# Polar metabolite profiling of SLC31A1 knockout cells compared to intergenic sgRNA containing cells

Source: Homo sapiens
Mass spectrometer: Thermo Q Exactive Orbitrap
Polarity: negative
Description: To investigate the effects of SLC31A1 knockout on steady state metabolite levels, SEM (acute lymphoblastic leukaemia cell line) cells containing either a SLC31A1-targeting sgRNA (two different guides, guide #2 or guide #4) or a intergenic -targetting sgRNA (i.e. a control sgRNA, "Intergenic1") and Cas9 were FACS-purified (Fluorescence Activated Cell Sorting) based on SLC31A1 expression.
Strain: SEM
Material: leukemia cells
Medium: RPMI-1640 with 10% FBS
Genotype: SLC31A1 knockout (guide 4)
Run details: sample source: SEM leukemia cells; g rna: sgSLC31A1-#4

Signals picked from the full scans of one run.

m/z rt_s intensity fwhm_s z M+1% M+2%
218.031 814 2.3e5 14 - - -
146.046 814 2.1e5 16 - - -
247.010 816 8.0e5 16 - - -
219.015 816 7.4e5 15 1 7 -
130.015 816 2.7e5 13 - - -
415.052 816 2.5e5 110 - - -
161.009 817 1.3e6 14 1 6 -
201.999 817 4.4e5 12 - - -
228.999 817 3.0e5 13 - - -
149.009 817 2.9e5 27 - - -
142.999 817 2.4e5 12 - - -
336.057 817 1.8e5 19 - - -
347.026 818 1.0e6 19 1 15 -
272.041 818 2.9e5 18 - - -
228.051 818 2.8e5 15 - - -
359.026 819 1.1e6 15 1 15 -
304.031 819 9.7e5 24 1 12 -
316.031 819 8.3e5 25 1 13 -
350.036 819 3.3e5 14 - - -
370.042 819 2.9e5 20 - - -
174.989 819 2.2e5 12 - - -
400.052 819 1.7e5 86 - - -
259.009 820 6.4e5 14 1 11 -
367.052 820 4.6e5 44 1 12 -
394.062 820 3.7e5 18 - - -
175.025 822 4.9e5 29 - - -
262.020 823 2.3e5 25 - - -
463.073 823 1.7e5 74 - - -
187.025 824 1.2e6 16 1 7 -
493.064 824 1.8e5 40 - - -
399.057 824 1.7e5 93 - - -
265.020 825 1.8e6 13 1 9 -
155.035 825 1.2e6 18 1 8 -
449.058 825 2.4e5 95 - - -
445.062 825 2.3e5 91 - - -
166.015 826 5.9e5 12 - - -
369.047 826 2.1e5 128 - - -
199.025 827 1.3e6 16 - - -
125.024 827 9.0e5 20 - - -
210.005 827 8.5e5 12 1 11 -
122.025 827 3.0e5 14 - - -
451.073 827 2.0e5 58 - - -
240.051 829 1.2e6 12 1 11 -
342.045 829 4.6e5 14 - - -
407.047 829 2.8e5 94 - - -
292.031 830 3.5e5 15 - - -
355.031 830 2.9e5 188 - - -
364.052 830 2.5e5 22 - - -
284.041 830 2.5e5 15 - - -
251.041 830 2.3e5 14 - - -
289.020 831 1.2e6 52 - - -
377.037 831 3.4e5 108 - - -
285.036 831 3.3e5 13 - - -
189.041 831 3.0e5 15 - - -
110.025 831 2.8e5 14 - - -
216.051 831 2.1e5 14 - - -
287.005 832 1.3e6 14 1 13 -
101.024 832 5.5e5 14 - - -
345.047 832 5.3e5 138 - - -
431.047 833 2.6e5 112 - - -
331.031 834 1.0e6 88 - - -
217.035 834 4.7e5 28 - - -
112.988 836 2.1e5 11 - - -
467.068 836 1.9e5 31 - - -
293.015 837 3.0e5 57 - - -
383.026 837 2.7e5 24 - - -
373.042 838 1.8e6 18 1 14 3
419.047 838 8.3e5 35 1 16 -
361.042 838 6.1e5 94 - - -
355.052 838 5.3e5 13 1 12 -
323.026 838 5.1e5 22 - - -
317.015 838 5.0e5 19 1 13 -
343.031 838 4.6e5 155 1 17 -
282.026 838 3.6e5 17 - - -
365.037 838 2.7e5 84 - - -
487.073 838 2.1e5 29 - - -
271.046 838 1.9e5 52 - - -
457.062 839 2.0e5 78 - - -
154.998 840 3.8e5 25 - - -
198.989 842 8.1e5 12 - - -
283.010 842 5.0e5 18 - - -
475.073 842 1.8e5 149 - - -
113.024 843 2.7e5 15 - - -
328.031 844 2.4e5 78 - - -
334.042 845 8.7e5 22 1 15 -
345.010 846 3.9e5 18 - - -
427.052 846 1.8e5 109 - - -
437.057 847 1.0e6 22 1 21 -
358.041 847 2.1e5 68 - - -
295.031 849 4.8e5 15 - - -
285.025 850 5.0e5 24 1 16 -
315.047 850 4.8e5 14 - - -
237.025 850 2.8e5 16 - - -
333.047 851 8.5e5 71 1 12 -
247.010 852 5.1e5 14 - - -
385.042 853 3.0e5 104 - - -
112.004 857 2.9e5 12 - - -
243.015 858 7.7e5 55 1 14 -
131.083 858 5.2e5 18 - - -
123.009 858 4.6e5 34 - - -
